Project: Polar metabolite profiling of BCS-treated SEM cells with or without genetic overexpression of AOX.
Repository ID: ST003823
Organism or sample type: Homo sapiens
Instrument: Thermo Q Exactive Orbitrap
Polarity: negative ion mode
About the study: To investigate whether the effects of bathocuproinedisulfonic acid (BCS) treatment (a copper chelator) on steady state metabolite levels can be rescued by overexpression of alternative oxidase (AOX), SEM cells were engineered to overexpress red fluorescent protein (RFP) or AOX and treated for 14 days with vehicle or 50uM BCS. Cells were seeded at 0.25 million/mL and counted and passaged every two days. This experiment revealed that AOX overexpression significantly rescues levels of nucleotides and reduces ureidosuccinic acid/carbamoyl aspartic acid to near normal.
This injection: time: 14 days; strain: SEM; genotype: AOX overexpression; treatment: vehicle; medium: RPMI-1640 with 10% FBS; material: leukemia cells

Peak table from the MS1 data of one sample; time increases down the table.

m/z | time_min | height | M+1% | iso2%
415.010 | 6.01 | 1.3e5 | - | -
152.035 | 6.01 | 9.4e4 | - | -
389.052 | 6.01 | 7.9e4 | - | -
423.059 | 6.01 | 7.7e4 | - | -
197.913 | 6.01 | 7.5e4 | - | -
726.962 | 6.01 | 7.2e4 | - | -
287.923 | 6.01 | 7.2e4 | - | -
290.040 | 6.01 | 6.0e4 | - | -
362.811 | 6.01 | 5.7e4 | - | -
551.023 | 6.01 | 5.6e4 | - | -
352.972 | 6.01 | 5.4e4 | - | -
362.956 | 6.03 | 8.9e4 | - | -
274.988 | 6.03 | 7.4e4 | - | -
226.996 | 6.03 | 3.9e5 | - | -
148.033 | 6.03 | 2.6e5 | - | -
193.024 | 6.03 | 1.8e5 | - | -
197.977 | 6.03 | 1.7e5 | - | -
191.039 | 6.03 | 1.6e5 | - | -
80.780 | 6.03 | 1.5e5 | - | -
213.186 | 6.03 | 1.3e5 | - | -
136.101 | 6.03 | 9.5e4 | - | -
177.092 | 6.03 | 9.4e4 | - | -
141.019 | 6.03 | 8.9e4 | - | -
100.004 | 6.03 | 8.6e4 | - | -
227.004 | 6.03 | 8.5e4 | - | -
459.905 | 6.03 | 8.0e4 | - | -
233.016 | 6.03 | 7.1e4 | - | -
291.160 | 6.03 | 6.7e4 | - | -
116.072 | 6.03 | 5.9e4 | - | -
236.105 | 6.03 | 5.9e4 | - | -
247.025 | 6.03 | 5.2e4 | - | -
130.023 | 6.06 | 7.4e5 | - | -
364.052 | 6.06 | 3.7e5 | - | -
129.056 | 6.06 | 2.8e5 | - | -
127.004 | 6.06 | 1.8e5 | - | -
112.012 | 6.06 | 1.7e5 | - | -
103.004 | 6.06 | 9.7e4 | - | -
129.014 | 6.06 | 9.5e4 | - | -
199.098 | 6.06 | 9.5e4 | - | -
248.080 | 6.06 | 8.7e4 | - | -
367.991 | 6.06 | 8.6e4 | - | -
326.188 | 6.06 | 8.4e4 | - | -
96.009 | 6.06 | 8.2e4 | - | -
312.173 | 6.06 | 7.7e4 | - | -
135.045 | 6.06 | 7.1e4 | - | -
503.195 | 6.06 | 6.1e4 | - | -
392.036 | 6.07 | 3.9e5 | - | -
539.011 | 6.07 | 1.5e5 | - | -
418.044 | 6.07 | 7.2e4 | - | -
144.002 | 6.08 | 2.3e5 | - | -
100.012 | 6.08 | 1.8e5 | - | -
153.992 | 6.08 | 1.4e5 | - | -
205.035 | 6.08 | 1.2e5 | - | -
394.758 | 6.08 | 1.1e5 | - | -
122.033 | 6.08 | 6.9e4 | - | -
287.005 | 6.08 | 5.2e4 | - | -
440.970 | 6.08 | 5.2e4 | - | -
228.993 | 6.10 | 1.4e5 | - | -
102.020 | 6.10 | 9.9e5 | - | -
165.041 | 6.10 | 8.6e5 | - | -
83.014 | 6.10 | 5.7e5 | - | -
401.057 | 6.10 | 3.2e5 | 10 | -
115.004 | 6.10 | 2.9e5 | - | -
146.025 | 6.10 | 1.3e5 | - | -
137.024 | 6.10 | 1.2e5 | - | -
480.071 | 6.10 | 9.8e4 | - | -
205.160 | 6.10 | 9.8e4 | - | -
218.031 | 6.10 | 9.7e4 | - | -
608.975 | 6.10 | 9.3e4 | - | -
365.055 | 6.10 | 9.0e4 | - | -
226.013 | 6.10 | 8.9e4 | - | -
385.979 | 6.10 | 8.8e4 | - | -
277.943 | 6.10 | 8.2e4 | - | -
234.158 | 6.10 | 8.2e4 | - | -
222.982 | 6.10 | 7.8e4 | - | -
384.098 | 6.10 | 5.5e4 | - | -
363.031 | 6.12 | 1.2e5 | - | -
275.038 | 6.12 | 8.9e4 | - | -
383.047 | 6.13 | 8.9e5 | - | -
174.012 | 6.13 | 4.5e5 | - | -
365.035 | 6.13 | 3.5e5 | - | -
353.007 | 6.13 | 3.4e5 | - | -
289.037 | 6.13 | 2.6e5 | - | -
394.987 | 6.13 | 2.1e5 | - | -
124.988 | 6.13 | 1.9e5 | - | -
509.034 | 6.13 | 1.7e5 | - | -
527.043 | 6.13 | 1.5e5 | - | -
197.996 | 6.13 | 1.5e5 | - | -
118.014 | 6.13 | 1.5e5 | - | -
113.991 | 6.13 | 1.3e5 | - | -
199.022 | 6.13 | 1.3e5 | - | -
422.003 | 6.13 | 1.3e5 | - | -
200.010 | 6.13 | 8.3e4 | - | -
168.984 | 6.13 | 7.8e4 | - | -
154.996 | 6.13 | 7.6e4 | - | -
223.018 | 6.13 | 6.9e4 | - | -
558.024 | 6.13 | 6.7e4 | - | -
372.026 | 6.13 | 6.3e4 | - | -
274.894 | 6.13 | 6.2e4 | - | -
167.988 | 6.13 | 5.3e4 | - | -
556.025 | 6.15 | 8.6e5 | - | -
409.043 | 6.15 | 8.6e5 | 17 | 5
390.036 | 6.15 | 7.4e5 | - | -
274.988 | 6.15 | 8.7e4 | - | -
217.020 | 6.15 | 8.5e5 | - | -
71.014 | 6.15 | 4.0e5 | - | -
106.996 | 6.15 | 2.4e5 | - | -
390.049 | 6.15 | 2.3e5 | - | -
219.015 | 6.15 | 2.1e5 | - | -
321.046 | 6.15 | 1.5e5 | - | -
139.005 | 6.15 | 1.0e5 | - | -
113.024 | 6.15 | 9.5e4 | - | -
172.025 | 6.15 | 9.1e4 | - | -
127.040 | 6.15 | 9.0e4 | - | -
227.005 | 6.15 | 8.6e4 | - | -
469.010 | 6.15 | 8.2e4 | - | -
210.983 | 6.15 | 7.2e4 | - | -
381.078 | 6.15 | 6.9e4 | - | -
487.020 | 6.15 | 6.8e4 | - | -
232.007 | 6.15 | 6.5e4 | - | -
118.030 | 6.15 | 6.1e4 | - | -
362.946 | 6.17 | 1.3e5 | - | -
419.068 | 6.17 | 5.9e4 | - | -
87.009 | 6.18 | 8.2e5 | - | -
192.023 | 6.18 | 5.6e5 | - | -
408.046 | 6.18 | 2.6e5 | - | -
384.050 | 6.18 | 1.5e5 | - | -
563.008 | 6.18 | 1.4e5 | - | -
131.024 | 6.18 | 1.3e5 | - | -
269.248 | 6.18 | 1.0e5 | - | -
218.024 | 6.18 | 9.5e4 | - | -
153.990 | 6.18 | 9.5e4 | - | -
802.933 | 6.18 | 9.5e4 | - | -
247.026 | 6.18 | 8.7e4 | - | -
230.017 | 6.18 | 6.1e4 | - | -
277.009 | 6.20 | 1.2e6 | - | -
288.041 | 6.20 | 9.2e4 | - | -
187.022 | 6.20 | 2.6e5 | - | -
573.031 | 6.20 | 1.6e5 | - | -
173.118 | 6.20 | 9.0e4 | - | -
220.007 | 6.20 | 7.1e4 | - | -
241.145 | 6.20 | 6.6e4 | - | -
281.015 | 6.20 | 5.7e4 | - | -
316.040 | 6.22 | 2.9e5 | 25 | -
577.003 | 6.22 | 1.3e5 | - | -
337.022 | 6.23 | 2.6e5 | - | -
781.954 | 6.23 | 1.3e5 | - | -
393.038 | 6.23 | 1.2e5 | - | -
88.988 | 6.23 | 1.1e5 | - | -
200.986 | 6.23 | 8.4e4 | - | -
182.989 | 6.23 | 8.3e4 | - | -
235.034 | 6.23 | 7.7e4 | - | -
139.998 | 6.23 | 7.4e4 | - | -
90.750 | 6.23 | 6.4e4 | - | -
229.010 | 6.23 | 5.7e4 | - | -
557.023 | 6.25 | 2.7e5 | - | -
427.054 | 6.25 | 1.5e5 | - | -
177.092 | 6.25 | 1.2e5 | - | -
201.981 | 6.25 | 8.9e4 | - | -
228.205 | 6.25 | 7.4e4 | - | -
207.023 | 6.25 | 6.8e4 | - | -
307.048 | 6.25 | 6.3e4 | - | -
528.047 | 6.25 | 5.7e4 | - | -
225.150 | 6.25 | 5.7e4 | - | -
354.960 | 6.25 | 5.4e4 | - | -
234.034 | 6.27 | 3.1e5 | - | -
209.003 | 6.28 | 1.4e5 | - | -
211.134 | 6.28 | 6.2e4 | - | -
333.019 | 6.28 | 5.3e4 | - | -
363.178 | 6.30 | 6.7e4 | - | -
595.979 | 6.30 | 5.2e4 | - | -
593.978 | 6.30 | 3.3e5 | - | -
154.014 | 6.30 | 1.8e5 | - | -
144.002 | 6.30 | 1.7e5 | - | -
80.891 | 6.30 | 8.4e4 | - | -
185.112 | 6.30 | 8.4e4 | - | -
200.010 | 6.30 | 7.9e4 | - | -
113.024 | 6.30 | 6.6e4 | - | -
99.045 | 6.30 | 5.5e4 | - | -
728.995 | 6.33 | 9.6e5 | - | -
203.083 | 6.33 | 4.4e5 | - | -
148.044 | 6.33 | 2.3e5 | - | -
172.142 | 6.33 | 8.2e4 | - | -
113.061 | 6.33 | 7.0e4 | - | -
113.991 | 6.33 | 6.0e4 | - | -
274.988 | 6.35 | 8.9e4 | - | -
143.108 | 6.35 | 1.2e6 | - | -
400.949 | 6.35 | 6.0e4 | - | -
459.905 | 6.35 | 5.7e4 | - | -
428.874 | 6.35 | 5.3e4 | - | -
363.039 | 6.37 | 1.4e5 | - | -
275.044 | 6.37 | 1.1e5 | - | -
362.969 | 6.38 | 1.9e5 | - | -
274.997 | 6.38 | 1.9e5 | - | -
749.984 | 6.38 | 1.5e5 | - | -
197.977 | 6.38 | 1.3e5 | - | -
197.979 | 6.38 | 1.1e5 | - | -
255.019 | 6.38 | 9.7e4 | - | -
135.045 | 6.38 | 9.5e4 | - | -
203.017 | 6.38 | 9.2e4 | - | -
